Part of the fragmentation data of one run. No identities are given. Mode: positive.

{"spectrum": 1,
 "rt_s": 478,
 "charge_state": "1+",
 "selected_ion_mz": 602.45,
 "mzs": [602.4472,489.3906,490.3947,64.0265,89.0601,64.0226],
 "intensities": [999,158,72,31,16,8]}

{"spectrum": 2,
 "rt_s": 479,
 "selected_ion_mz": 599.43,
 "mzs": [599.4293,487.3768,63.8141,488.3795,63.8170],
 "intensities": [999,178,28,25,12]}

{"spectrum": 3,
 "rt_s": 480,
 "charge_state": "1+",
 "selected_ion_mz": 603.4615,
 "mzs": [603.4612,491.4086,64.0614,114.0922],
 "intensities": [999,81,31,10]}

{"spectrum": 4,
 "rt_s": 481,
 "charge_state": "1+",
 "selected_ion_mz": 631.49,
 "mzs": [631.4935,630.4825],
 "intensities": [999,205]}

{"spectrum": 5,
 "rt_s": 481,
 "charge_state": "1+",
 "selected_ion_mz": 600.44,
 "mzs": [600.4351,487.3788,489.3940,488.3812,555.4398,571.4369,556.4446,89.0609],
 "intensities": [999,30,16,16,14,11,10,8]}

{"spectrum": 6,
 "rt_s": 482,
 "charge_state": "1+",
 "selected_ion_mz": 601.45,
 "mzs": [601.4466,489.3940,63.9126,63.9153,573.4450,333.1677,63.9084],
 "intensities": [999,41,39,9,5,5,5]}

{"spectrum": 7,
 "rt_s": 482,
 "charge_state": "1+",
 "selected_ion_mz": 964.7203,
 "mzs": [89.0607,71.0866,133.0868,85.1022,87.0451,73.0658,117.0919,97.1022,69.0709,83.0864,177.1131,73.0295,111.1179],
 "intensities": [999,288,232,198,170,101,66,54,40,30,27,24,21]}

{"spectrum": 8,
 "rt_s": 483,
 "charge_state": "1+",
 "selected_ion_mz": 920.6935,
 "mzs": [89.0607,71.0866,133.0868,85.1022,87.0450,73.0658,117.0919,83.0866,69.0710,97.1021,177.1133,111.1179],
 "intensities": [999,268,206,184,139,112,62,46,43,39,29,24]}

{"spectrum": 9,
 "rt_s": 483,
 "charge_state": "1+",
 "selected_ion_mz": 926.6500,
 "mzs": [926.6484,925.6448],
 "intensities": [999,992]}

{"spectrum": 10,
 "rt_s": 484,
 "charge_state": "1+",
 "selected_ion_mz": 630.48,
 "mzs": [630.4799,585.4816],
 "intensities": [999,12]}

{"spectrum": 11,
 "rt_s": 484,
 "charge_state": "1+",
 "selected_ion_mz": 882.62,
 "mzs": [881.6184,882.6215],
 "intensities": [999,951]}

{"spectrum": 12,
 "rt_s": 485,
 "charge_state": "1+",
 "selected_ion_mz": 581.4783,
 "mzs": [95.0861,81.0705,121.1014,109.1017,107.0859,105.0702,67.0550,93.0704,131.0857,135.1171,119.0860,57.0707,83.0860,71.0863,69.0706,133.1016,123.1172,97.0654],
 "intensities": [999,880,597,470,428,418,415,373,367,364,357,322,315,307,299,291,278,236]}

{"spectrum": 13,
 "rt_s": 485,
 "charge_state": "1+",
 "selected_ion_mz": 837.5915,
 "mzs": [837.5909],
 "intensities": [999]}

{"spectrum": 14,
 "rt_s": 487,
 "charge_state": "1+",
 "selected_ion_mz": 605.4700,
 "mzs": [605.4658,492.4104,493.4130,491.4063],
 "intensities": [999,335,106,65]}

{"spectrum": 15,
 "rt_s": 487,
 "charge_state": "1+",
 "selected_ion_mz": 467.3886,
 "mzs": [95.0860,137.1325,81.0704,109.1015,123.1170,107.0859,121.1013,133.1013,135.1169,149.1325,69.0705,147.1170,67.0548,105.0703,93.0703,119.0856,159.1169,227.1791],
 "intensities": [999,823,787,362,356,213,206,192,176,149,134,125,121,117,112,107,101,99]}

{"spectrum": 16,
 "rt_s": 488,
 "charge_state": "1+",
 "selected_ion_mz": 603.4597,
 "mzs": [603.4596,491.4072,492.4112],
 "intensities": [999,144,25]}

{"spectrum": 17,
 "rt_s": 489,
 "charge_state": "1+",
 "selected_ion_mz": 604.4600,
 "mzs": [604.4628,491.4068,492.4105],
 "intensities": [999,235,115]}

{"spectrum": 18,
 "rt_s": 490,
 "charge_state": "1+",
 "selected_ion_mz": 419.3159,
 "mzs": [179.1069,161.0963,133.1015,107.0860,93.0704,135.1172,121.0652,105.0704,109.1016,180.1097,151.1122,91.0548,137.0602,123.0444,134.1048,95.0497,119.0857,59.0500],
 "intensities": [999,529,504,394,203,177,134,57,44,43,39,38,35,35,32,31,30,28]}

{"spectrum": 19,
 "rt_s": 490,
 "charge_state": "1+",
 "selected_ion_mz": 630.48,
 "mzs": [630.4788,517.4215,585.4594],
 "intensities": [999,15,10]}

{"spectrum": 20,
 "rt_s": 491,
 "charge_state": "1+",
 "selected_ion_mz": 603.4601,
 "mzs": [603.4596,491.4073,492.4088],
 "intensities": [999,133,17]}

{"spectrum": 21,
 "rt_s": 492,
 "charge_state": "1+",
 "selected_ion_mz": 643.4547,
 "mzs": [583.4335,643.4554,584.4365],
 "intensities": [999,866,157]}

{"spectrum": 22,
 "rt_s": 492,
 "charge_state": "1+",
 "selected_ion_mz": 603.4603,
 "mzs": [603.4599,491.4078,492.4108,81.0703,93.0708],
 "intensities": [999,121,69,8,6]}

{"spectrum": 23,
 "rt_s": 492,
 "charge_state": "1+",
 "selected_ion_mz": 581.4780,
 "mzs": [95.0859,81.0703,121.1012,109.1015,93.0703,135.1170,67.0548,105.0702,107.0857,57.0705,69.0705,133.1012,83.0862,79.0546,71.0861,97.1016,147.1167,131.0858],
 "intensities": [999,885,622,507,460,446,442,415,389,349,330,325,284,270,266,260,258,256]}

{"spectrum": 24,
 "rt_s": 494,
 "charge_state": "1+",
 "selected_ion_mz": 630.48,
 "mzs": [630.4786,417.2610,418.2640,601.4836,517.4207,586.4881],
 "intensities": [999,58,27,9,8,8]}

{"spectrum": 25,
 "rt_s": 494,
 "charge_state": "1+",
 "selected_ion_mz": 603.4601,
 "mzs": [603.4581,491.4065,63.9267,490.3950,489.3881,492.4103,81.0703],
 "intensities": [999,92,54,36,11,6,5]}

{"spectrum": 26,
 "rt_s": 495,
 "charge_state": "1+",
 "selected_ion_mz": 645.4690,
 "mzs": [585.4484,645.4711,586.4517,584.4360],
 "intensities": [999,429,136,66]}

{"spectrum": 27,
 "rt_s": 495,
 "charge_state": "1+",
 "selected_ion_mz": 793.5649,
 "mzs": [793.5600,95.0861],
 "intensities": [999,11]}

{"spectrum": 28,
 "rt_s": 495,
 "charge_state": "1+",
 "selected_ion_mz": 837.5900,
 "mzs": [837.5867,64.0881],
 "intensities": [999,29]}

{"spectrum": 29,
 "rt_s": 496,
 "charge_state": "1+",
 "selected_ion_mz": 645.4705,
 "mzs": [585.4485,586.4520,645.4717,587.4554],
 "intensities": [999,674,334,48]}

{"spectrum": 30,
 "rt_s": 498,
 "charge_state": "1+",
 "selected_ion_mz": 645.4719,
 "mzs": [645.4703,585.4515,586.4549,533.4221,473.4008,575.1370,577.9614,613.9282,315.8875,293.7758,281.7376,312.0670],
 "intensities": [999,774,147,34,31,20,19,18,17,16,16,16]}

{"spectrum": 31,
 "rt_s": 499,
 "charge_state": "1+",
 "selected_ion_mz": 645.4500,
 "mzs": [585.4505,338.1448,111.6722,86.3009,72.6991,65.3325],
 "intensities": [999,63,56,53,52,51]}

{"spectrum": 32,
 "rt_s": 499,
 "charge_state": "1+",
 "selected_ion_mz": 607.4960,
 "mzs": [95.0861,81.0705,109.1017,121.1016,107.0859,131.0857,211.2057,135.1171,387.2901,69.0705,93.0704,67.0551,57.0707,83.0862,119.0860,249.2222,145.1010,123.1173],
 "intensities": [999,725,692,585,475,414,400,382,381,361,359,334,330,303,300,291,286,248]}

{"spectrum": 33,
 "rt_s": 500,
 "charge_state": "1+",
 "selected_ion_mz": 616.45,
 "mzs": [616.4476,331.1727,332.1779],
 "intensities": [999,28,9]}

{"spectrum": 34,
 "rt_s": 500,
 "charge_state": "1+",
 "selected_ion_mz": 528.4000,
 "mzs": [528.3950,243.1207,244.1241],
 "intensities": [999,29,8]}

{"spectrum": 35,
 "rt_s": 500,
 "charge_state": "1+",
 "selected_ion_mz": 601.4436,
 "mzs": [601.4449,489.3922,63.9252,490.3943,63.9287],
 "intensities": [999,121,26,17,6]}

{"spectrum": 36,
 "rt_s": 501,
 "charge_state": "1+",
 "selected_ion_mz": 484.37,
 "mzs": [484.3699,64.0219,199.0946,64.0180],
 "intensities": [999,33,16,13]}

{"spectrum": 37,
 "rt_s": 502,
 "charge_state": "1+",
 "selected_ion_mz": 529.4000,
 "mzs": [529.4047,81.0702,57.0707],
 "intensities": [999,6,6]}

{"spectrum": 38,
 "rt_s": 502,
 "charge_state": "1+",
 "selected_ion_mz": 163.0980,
 "mzs": [122.0715,163.0978,54.0346,81.0453,136.0870,95.0608,113.9639,121.0641,123.0797,107.0859,121.0763,140.0817,97.0764,120.0560,146.0713,110.0716,82.0531,131.9744],
 "intensities": [999,999,879,699,412,114,102,96,88,79,67,55,49,46,45,42,35,33]}

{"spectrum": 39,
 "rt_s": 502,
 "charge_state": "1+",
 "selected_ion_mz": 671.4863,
 "mzs": [611.4647,671.4860,612.4679],
 "intensities": [999,274,162]}

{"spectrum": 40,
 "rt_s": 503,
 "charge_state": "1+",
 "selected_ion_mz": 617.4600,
 "mzs": [617.4588,321.1132,69.0705,121.1017,339.1241,109.1017,95.0862,81.0705,332.1786,83.0863],
 "intensities": [999,12,11,11,10,10,9,6,5,5]}

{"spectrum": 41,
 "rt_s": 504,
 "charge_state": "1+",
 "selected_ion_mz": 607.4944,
 "mzs": [95.0860,81.0704,109.1015,121.1014,131.0858,135.1171,67.0550,107.0859,93.0704,57.0707,69.0706,83.0861,121.0650,123.1171,145.1014,105.0702,387.2896,133.1014],
 "intensities": [999,769,622,585,445,433,381,379,374,362,351,329,316,314,313,313,292,280]}

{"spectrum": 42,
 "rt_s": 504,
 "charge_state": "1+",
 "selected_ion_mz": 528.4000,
 "mzs": [528.3955,89.0602,243.1207,95.0859,135.1168],
 "intensities": [999,25,22,15,12]}

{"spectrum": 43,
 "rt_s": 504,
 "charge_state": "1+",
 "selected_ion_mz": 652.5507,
 "mzs": [311.2943,95.0859,81.0703,109.1014,121.1013,131.0856,135.1168,107.0859,93.0702,121.0649,145.1011,83.0860,105.0700,123.1169,67.0548,69.0705,119.0858,57.0705],
 "intensities": [999,662,484,423,381,341,269,254,240,234,224,218,218,207,206,205,196,193]}

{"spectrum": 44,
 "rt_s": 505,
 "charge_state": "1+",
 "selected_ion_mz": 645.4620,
 "mzs": [585.4495,645.4708,586.4525],
 "intensities": [999,838,142]}

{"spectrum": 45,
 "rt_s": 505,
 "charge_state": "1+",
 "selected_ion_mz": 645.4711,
 "mzs": [585.4485,645.4701,586.4520,587.4548],
 "intensities": [999,737,688,56]}

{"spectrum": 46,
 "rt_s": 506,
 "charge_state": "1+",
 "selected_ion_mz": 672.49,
 "mzs": [611.4670,612.4701,672.4918,613.4769,89.0590],
 "intensities": [999,669,193,88,39]}

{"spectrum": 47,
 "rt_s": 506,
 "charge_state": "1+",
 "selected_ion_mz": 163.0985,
 "mzs": [122.0720,163.0985,54.0348,81.0456,136.0875,95.0612,121.0645,107.0862,113.9643,121.0767,123.0807,140.0823,97.0769,146.0717,120.0563,82.0535,121.1019,110.0721],
 "intensities": [999,928,852,680,392,112,83,76,63,60,60,58,53,44,38,37,34,34]}

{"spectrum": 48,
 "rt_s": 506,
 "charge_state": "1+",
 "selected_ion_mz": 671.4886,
 "mzs": [611.4669,671.4881,612.4700],
 "intensities": [999,278,163]}

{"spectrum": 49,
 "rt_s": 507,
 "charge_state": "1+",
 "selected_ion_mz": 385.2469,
 "mzs": [273.1209,160.9955,102.0127,385.2470,118.9738,274.1236,71.0863,57.0708,231.0987],
 "intensities": [999,771,385,291,55,51,42,33,23]}

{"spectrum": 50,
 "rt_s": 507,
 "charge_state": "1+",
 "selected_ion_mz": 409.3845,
 "mzs": [95.0863,109.1018,137.1329,81.0707,123.1173,121.1018,135.1174,229.1958,149.1330,107.0862,69.0707,163.1487,409.3854,161.1330,147.1175,203.1800,83.0864,133.1015],
 "intensities": [999,691,661,585,477,375,365,354,323,278,239,234,217,201,197,197,170,166]}

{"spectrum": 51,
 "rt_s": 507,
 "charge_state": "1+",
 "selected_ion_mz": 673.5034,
 "mzs": [613.4816,673.5041,614.4852,612.4691,89.0604],
 "intensities": [999,219,176,110,28]}

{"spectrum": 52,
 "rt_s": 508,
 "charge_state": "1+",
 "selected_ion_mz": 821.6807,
 "mzs": [645.4704,160.0865,176.1173,108.0549,228.1491,81.0706,244.1797,107.0862,95.0862,121.1014,193.1202,80.0239,85.0763,105.0701,296.2096,789.2922,119.0860,133.1012],
 "intensities": [999,195,105,100,91,80,77,39,34,32,29,25,23,23,22,22,22,22]}

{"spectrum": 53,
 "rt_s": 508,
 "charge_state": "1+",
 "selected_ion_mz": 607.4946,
 "mzs": [95.0861,81.0705,109.1016,121.1015,131.0857,93.0704,67.0550,57.0707,107.0860,135.1168,69.0706,83.0861,105.0703,133.1014,97.1017,121.0650,145.1013,123.1172],
 "intensities": [999,716,654,612,458,419,408,398,395,394,366,358,354,333,309,305,291,279]}

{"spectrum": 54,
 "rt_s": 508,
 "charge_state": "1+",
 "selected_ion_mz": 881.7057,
 "mzs": [881.6971,597.4337,95.0858,81.0704,109.1015],
 "intensities": [999,34,14,12,7]}

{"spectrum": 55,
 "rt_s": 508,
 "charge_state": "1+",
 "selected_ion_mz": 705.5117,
 "mzs": [705.5109,81.0705,101.0713,95.0860,107.0861,109.1015,89.0601,59.0610,99.0920,121.1014,149.1325,135.1171,133.1011],
 "intensities": [999,19,18,16,14,12,7,7,7,7,7,6,5]}

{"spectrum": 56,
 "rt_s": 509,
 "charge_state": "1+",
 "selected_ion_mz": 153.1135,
 "mzs": [153.1134,112.0873,136.0870,111.0919,110.0716,70.0658,85.0765,95.0608,111.0801,109.0764,68.0501,71.0610,69.0454,97.0764,83.0608,126.1025,59.0612,56.0502],
 "intensities": [999,695,312,264,251,196,185,176,159,91,89,78,62,58,51,47,44,39]}

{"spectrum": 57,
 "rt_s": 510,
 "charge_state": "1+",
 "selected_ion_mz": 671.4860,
 "mzs": [611.4650,671.4861,612.4683],
 "intensities": [999,760,168]}

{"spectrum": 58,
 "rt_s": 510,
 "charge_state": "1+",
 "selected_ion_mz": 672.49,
 "mzs": [611.4651,612.4683,672.4896,613.4738,89.0602],
 "intensities": [999,651,523,63,24]}

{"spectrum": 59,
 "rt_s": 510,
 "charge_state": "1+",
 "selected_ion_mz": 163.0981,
 "mzs": [163.0980,122.0716,54.0346,81.0453,136.0871,95.0609,121.0641,123.0794,140.0818,121.0762,97.0766,146.0714,107.0859,120.0560,82.0532,113.9641,110.0718,83.0610],
 "intensities": [999,918,805,679,400,114,82,69,57,55,50,50,47,39,37,35,34,26]}

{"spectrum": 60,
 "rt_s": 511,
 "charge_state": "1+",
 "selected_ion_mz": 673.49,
 "mzs": [612.4689,613.4723,673.4932,611.4655,614.4750],
 "intensities": [999,509,470,71,35]}

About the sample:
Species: Euphorbiaceae
MS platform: Q-Exactive Plus
Preparation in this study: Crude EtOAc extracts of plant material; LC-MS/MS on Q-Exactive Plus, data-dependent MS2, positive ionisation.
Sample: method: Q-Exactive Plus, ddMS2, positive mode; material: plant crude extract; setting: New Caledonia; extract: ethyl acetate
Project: New Caledonian Euphorbiaceae part2
